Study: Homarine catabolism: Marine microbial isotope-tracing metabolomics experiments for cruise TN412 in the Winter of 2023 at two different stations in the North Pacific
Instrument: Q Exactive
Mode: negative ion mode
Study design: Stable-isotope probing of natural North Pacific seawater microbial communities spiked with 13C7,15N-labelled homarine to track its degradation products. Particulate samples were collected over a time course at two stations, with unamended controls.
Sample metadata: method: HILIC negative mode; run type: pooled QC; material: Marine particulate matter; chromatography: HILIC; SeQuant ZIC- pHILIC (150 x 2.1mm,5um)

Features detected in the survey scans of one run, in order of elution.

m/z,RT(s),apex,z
61.017,304,4.1e5,-
115.039,305,1.3e5,-
135.043,306,7.8e4,-
61.036,306,7.1e4,-
135.050,307,8.1e4,-
266.089,307,5.7e4,-
61.027,308,6.6e4,-
453.850,308,5.9e4,-
61.017,314,4.1e5,-
211.912,314,5.1e4,-
117.020,316,4.7e4,-
93.000,319,2.6e5,-
213.074,319,1.2e5,-
74.990,320,6.6e4,-
61.004,320,6.4e4,-
118.040,323,4.7e5,-
133.040,323,1.4e5,-
211.073,323,5.9e4,-
147.067,324,3.7e5,-
96.056,324,2.9e5,-
93.008,324,1.9e5,-
198.078,324,1.6e5,-
116.024,324,1.6e5,-
202.073,324,1.4e5,-
173.046,324,1.2e5,-
165.077,324,1.0e5,-
201.078,324,8.0e4,-
139.050,324,8.0e4,-
228.089,324,7.2e4,-
93.045,324,7.1e4,-
203.093,324,7.0e4,-
149.082,324,6.4e4,-
196.062,324,6.0e4,-
125.071,324,6.0e4,-
85.040,324,5.9e4,-
218.104,324,5.7e4,-
242.105,324,5.5e4,-
119.035,324,5.5e4,-
224.094,324,5.3e4,-
131.043,324,5.3e4,-
110.035,325,3.9e5,-
135.067,325,2.3e5,-
161.046,325,1.4e5,-
184.062,325,1.2e5,-
94.029,325,1.1e5,-
213.089,325,1.0e5,-
79.029,325,9.8e4,-
188.057,325,9.5e4,-
166.062,325,9.1e4,-
201.089,325,7.5e4,-
94.040,325,7.1e4,-
187.073,325,6.5e4,-
115.050,325,5.7e4,-
151.050,325,5.5e4,-
191.057,325,5.5e4,-
93.019,325,5.3e4,-
112.039,325,5.1e4,-
200.057,326,5.8e4,-
66.008,327,5.6e5,-
149.046,327,2.0e5,-
160.062,327,1.4e5,-
98.035,327,1.2e5,-
96.008,327,9.9e4,-
140.046,327,9.4e4,-
159.030,327,6.4e4,-
99.055,327,6.1e4,-
178.062,327,5.8e4,-
179.057,327,5.4e4,-
101.035,327,5.2e4,-
154.061,327,5.0e4,-
255.100,327,4.9e4,-
114.935,328,5.8e4,-
104.024,331,9.1e4,-
295.907,331,5.1e4,-
189.078,332,2.0e5,-
90.009,332,2.7e5,-
161.082,332,1.7e5,-
107.037,332,1.2e5,-
158.046,332,9.9e4,-
158.072,332,9.1e4,-
230.105,332,8.2e4,-
115.029,332,8.0e4,-
117.020,332,7.6e4,-
243.100,332,7.1e4,-
228.089,332,6.3e4,-
176.082,332,6.1e4,-
193.073,332,5.8e4,-
147.055,332,5.8e4,-
94.004,332,5.5e4,-
119.048,332,5.0e4,-
147.030,333,7.3e4,-
312.914,333,6.5e4,-
738.757,333,6.4e4,-
68.024,333,5.5e4,-
156.056,334,1.1e5,-
226.073,334,5.8e4,-
137.071,334,5.6e4,-
401.871,334,5.2e4,-
229.084,334,5.0e4,-
135.944,335,1.9e5,-
214.080,335,1.4e5,-
239.140,335,5.5e4,-
101.980,337,8.3e4,-
141.001,338,1.2e5,-
207.066,338,7.5e4,-
122.035,339,4.7e5,-
97.040,339,3.0e5,-
76.987,339,2.7e5,-
108.019,339,2.5e5,-
134.071,339,2.4e5,-
69.008,339,2.2e5,-
125.035,339,1.8e5,-
94.040,339,1.2e5,-
127.050,339,1.1e5,-
210.059,339,1.0e5,-
137.046,339,8.7e4,-
150.030,339,7.4e4,-
93.019,339,6.7e4,-
169.051,339,6.0e4,-
110.024,339,5.5e4,-
61.027,340,7.3e4,-
204.089,343,8.0e4,-
313.910,343,9.8e4,-
379.881,346,7.3e4,-
154.086,346,7.3e4,-
207.945,346,6.3e4,-
62.984,348,1.9e5,-
273.917,348,5.7e4,-
62.012,349,1.3e5,-
61.003,349,1.2e5,-
419.874,349,7.0e4,-
125.071,349,5.9e4,-
63.991,350,3.2e5,-
61.027,351,7.7e4,-
117.044,352,7.4e4,-
169.051,352,6.4e4,-
121.059,352,6.1e4,-
176.057,352,6.1e4,-
189.089,352,5.6e4,-
149.054,354,4.8e4,-
149.082,355,5.5e4,-
293.176,355,5.4e4,-
76.003,355,5.3e4,-
145.970,355,4.9e4,-
131.035,356,5.6e5,1
90.009,356,3.5e5,-
146.071,356,2.8e5,-
172.062,356,2.6e5,-
144.056,356,2.5e5,-
108.056,356,2.5e5,-
93.008,356,2.1e5,-
89.013,356,2.1e5,-
213.089,356,1.7e5,-
119.060,356,1.6e5,-
133.059,356,1.5e5,-
146.035,356,1.4e5,-
202.073,356,1.4e5,-
123.067,356,1.3e5,-
185.083,356,1.2e5,-
196.062,356,9.5e4,-
119.035,356,7.4e4,-
203.093,356,7.1e4,-
146.046,356,6.3e4,-
159.030,356,6.2e4,-
151.050,356,6.0e4,-
200.057,356,6.0e4,-
243.100,356,5.9e4,-
164.057,356,5.3e4,-
165.041,356,4.8e4,-
112.050,357,7.1e4,-
187.073,357,5.2e4,-
135.055,360,1.5e5,-
214.080,361,1.3e5,-
579.811,361,5.6e4,-
255.100,361,4.8e4,-
559.814,362,6.4e4,-
152.038,364,6.2e4,-
225.089,365,1.0e5,-
210.078,365,8.7e4,-
142.040,365,8.5e4,-
224.094,365,5.9e4,-
211.073,365,5.9e4,-
61.017,365,5.2e5,-
212.235,365,5.7e4,-
227.105,365,5.3e4,-
135.970,366,8.2e4,-
61.017,367,3.6e5,-
134.071,369,1.8e5,-
158.071,369,7.8e4,-
179.057,370,9.8e4,-
166.062,370,7.3e4,-
230.105,370,6.3e4,-
112.039,370,6.1e4,-
87.008,370,5.0e4,-
91.039,372,1.9e5,-
171.138,372,5.6e4,-
235.121,374,9.0e4,-
95.024,375,2.7e5,-
83.043,375,5.7e4,-
136.039,376,1.3e5,-
